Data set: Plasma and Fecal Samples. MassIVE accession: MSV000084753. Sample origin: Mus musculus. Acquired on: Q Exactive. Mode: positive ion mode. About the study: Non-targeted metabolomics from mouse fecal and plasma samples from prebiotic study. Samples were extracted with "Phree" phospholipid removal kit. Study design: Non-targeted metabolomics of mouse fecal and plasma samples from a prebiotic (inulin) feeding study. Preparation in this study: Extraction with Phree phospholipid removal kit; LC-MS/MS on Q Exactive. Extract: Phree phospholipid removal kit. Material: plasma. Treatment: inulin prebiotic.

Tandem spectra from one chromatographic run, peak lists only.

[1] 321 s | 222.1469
ion at 222.147, 999
ion at 111.969, 115
ion at 139.963, 104
ion at 157.974, 102
ion at 90.977, 39
ion at 129.979, 26
ion at 84.960, 20
ion at 116.986, 18
ion at 181.072, 18
ion at 91.980, 18
ion at 162.054, 18
ion at 90.982, 14
ion at 123.079, 14
ion at 180.988, 14

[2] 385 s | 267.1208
ion at 267.121, 999
ion at 154.110, 382
ion at 226.069, 225
ion at 127.100, 101
ion at 98.985, 66
ion at 90.977, 54
ion at 203.024, 46
ion at 249.184, 46
ion at 126.091, 41
ion at 191.129, 37
ion at 131.886, 37

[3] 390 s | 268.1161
ion at 90.977, 999
ion at 153.052, 688
ion at 154.060, 298
ion at 158.964, 237
ion at 268.115, 94
ion at 136.062, 93
ion at 250.178, 83
ion at 108.043, 69
ion at 140.049, 61
ion at 136.905, 54
ion at 97.063, 48
ion at 225.287, 40
ion at 203.825, 38
ion at 92.011, 38

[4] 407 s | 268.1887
ion at 268.189, 999
ion at 250.178, 761
ion at 90.977, 295
ion at 158.964, 99
ion at 136.062, 28

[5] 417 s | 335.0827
ion at 253.017, 999
ion at 254.025, 599
ion at 335.083, 318
ion at 236.014, 235

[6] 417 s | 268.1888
ion at 268.189, 999
ion at 250.178, 716
ion at 90.977, 229
ion at 158.964, 79
ion at 136.062, 33

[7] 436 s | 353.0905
ion at 353.090, 999
ion at 90.977, 352
ion at 80.948, 186
ion at 288.929, 141
ion at 312.124, 129
ion at 158.964, 126
ion at 312.769, 123
ion at 291.938, 117
ion at 75.024, 113

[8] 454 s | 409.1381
ion at 409.137, 999
ion at 323.100, 754
ion at 273.144, 445
ion at 349.116, 39
ion at 279.110, 37
ion at 312.741, 27

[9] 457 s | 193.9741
ion at 153.028, 999
ion at 171.038, 911
ion at 153.041, 787
ion at 111.969, 720
ion at 135.044, 574
ion at 130.017, 350
ion at 170.959, 331
ion at 129.979, 295
ion at 170.974, 255
ion at 152.948, 249
ion at 108.962, 173
ion at 169.023, 165
ion at 152.071, 144
ion at 141.971, 140

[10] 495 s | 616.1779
ion at 616.179, 999
ion at 557.165, 420
ion at 498.153, 142
ion at 528.120, 33
ion at 557.907, 28
ion at 201.111, 28
ion at 231.095, 27
ion at 453.251, 27

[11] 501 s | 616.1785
ion at 616.178, 999
ion at 557.164, 496
ion at 498.151, 126

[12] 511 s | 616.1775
ion at 616.178, 999
ion at 557.164, 471
ion at 498.152, 109
ion at 312.734, 20
ion at 91.961, 16
ion at 113.132, 16

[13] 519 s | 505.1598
ion at 505.159, 999
ion at 99.045, 238
ion at 437.266, 206
ion at 433.137, 169
ion at 461.168, 59
ion at 312.769, 35
ion at 312.734, 29
ion at 407.119, 20
ion at 156.902, 18

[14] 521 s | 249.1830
ion at 249.183, 999
ion at 84.960, 174
ion at 143.997, 116
ion at 125.987, 91
ion at 202.962, 28
ion at 102.971, 22
ion at 167.014, 21
ion at 231.083, 20
ion at 95.086, 14
ion at 189.111, 14
ion at 242.100, 13
ion at 233.750, 12

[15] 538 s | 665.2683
ion at 485.205, 999
ion at 286.991, 530
ion at 665.269, 165

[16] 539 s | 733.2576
ion at 485.205, 999
ion at 286.990, 595
ion at 665.269, 338
ion at 198.974, 64
ion at 602.112, 45
ion at 222.218, 41

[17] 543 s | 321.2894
ion at 321.290, 999
ion at 263.199, 54
ion at 303.143, 47
ion at 107.087, 36
ion at 81.071, 33
ion at 93.070, 31
ion at 95.086, 30
ion at 133.101, 30
ion at 105.070, 25
ion at 161.015, 21

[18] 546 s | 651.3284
ion at 155.011, 999
ion at 98.985, 403
ion at 211.037, 367
ion at 234.977, 252
ion at 291.003, 229
ion at 229.048, 161
ion at 173.021, 73
ion at 97.102, 63
ion at 510.488, 63
ion at 216.967, 61
ion at 309.014, 57
ion at 137.000, 45
ion at 83.086, 38

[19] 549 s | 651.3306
ion at 155.011, 999
ion at 211.037, 390
ion at 98.985, 382
ion at 234.977, 273
ion at 291.004, 215
ion at 229.048, 164
ion at 510.490, 69
ion at 216.966, 68
ion at 309.014, 60
ion at 173.021, 51
ion at 97.102, 47
ion at 137.000, 33
ion at 83.086, 31

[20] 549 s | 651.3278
ion at 155.011, 999
ion at 211.037, 366
ion at 98.985, 350
ion at 234.977, 243
ion at 291.004, 240
ion at 229.047, 174
ion at 510.489, 76
ion at 309.014, 69
ion at 216.966, 58
ion at 137.001, 55
ion at 173.022, 47
ion at 97.102, 42

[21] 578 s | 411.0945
ion at 411.095, 999
ion at 192.158, 235
ion at 191.155, 179
ion at 282.154, 66
ion at 264.143, 63
ion at 236.148, 60
ion at 343.223, 57
ion at 235.144, 51
ion at 237.133, 43
ion at 281.150, 37
ion at 236.128, 29
ion at 320.206, 26
ion at 263.139, 26
ion at 265.178, 25

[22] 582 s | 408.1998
ion at 151.073, 999
ion at 123.042, 648
ion at 208.108, 154
ion at 151.037, 135
ion at 355.264, 117
ion at 280.128, 99
ion at 90.977, 85
ion at 180.076, 80
ion at 179.068, 79
ion at 236.138, 75
ion at 118.939, 64
ion at 97.017, 56

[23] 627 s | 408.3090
ion at 81.019, 999
ion at 250.178, 975
ion at 94.027, 398
ion at 266.173, 315
ion at 221.175, 308
ion at 206.152, 182
ion at 178.121, 177
ion at 150.089, 172
ion at 164.105, 157
ion at 192.136, 153
ion at 136.074, 125
ion at 108.042, 113
ion at 248.162, 100
ion at 236.162, 96

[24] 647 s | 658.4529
ion at 215.070, 999
ion at 317.139, 956
ion at 289.143, 953
ion at 391.212, 820
ion at 233.081, 700
ion at 261.076, 598
ion at 307.081, 576
ion at 187.075, 541
ion at 263.092, 533
ion at 219.065, 487
ion at 243.065, 392
ion at 363.217, 386
ion at 279.086, 379
ion at 381.155, 345

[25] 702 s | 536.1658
ion at 299.062, 999
ion at 167.056, 272
ion at 344.977, 152
ion at 149.045, 140
ion at 415.037, 129
ion at 281.051, 113
ion at 91.058, 99
ion at 359.029, 87
ion at 239.095, 85
ion at 283.031, 57
ion at 503.108, 45
ion at 223.064, 43
ion at 225.043, 42

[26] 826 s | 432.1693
ion at 432.168, 999
ion at 268.062, 880
ion at 391.142, 491
ion at 89.061, 365
ion at 293.058, 329
ion at 350.115, 321
ion at 133.086, 244
ion at 309.089, 232
ion at 367.826, 167
ion at 334.085, 123
ion at 252.031, 119
ion at 349.813, 116
ion at 415.253, 94
ion at 177.113, 90

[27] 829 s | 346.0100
ion at 90.977, 999
ion at 112.100, 517
ion at 302.020, 301
ion at 236.907, 172
ion at 253.882, 153
ion at 217.027, 68
ion at 172.030, 64
ion at 258.881, 64
ion at 276.898, 59
ion at 281.875, 54
ion at 197.891, 51
ion at 346.011, 49
ion at 186.046, 48
ion at 258.029, 47

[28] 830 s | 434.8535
ion at 90.977, 999
ion at 220.935, 861
ion at 288.922, 415

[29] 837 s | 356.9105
ion at 90.977, 999
ion at 220.935, 808
ion at 288.922, 364
ion at 287.885, 134

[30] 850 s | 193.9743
ion at 171.038, 999
ion at 153.028, 727
ion at 170.974, 178
ion at 169.023, 172
ion at 141.971, 109
ion at 98.061, 90
ion at 151.012, 76
ion at 152.070, 73
ion at 111.969, 70
ion at 181.035, 63
ion at 87.093, 62
ion at 170.959, 54
ion at 135.045, 49
ion at 152.948, 47
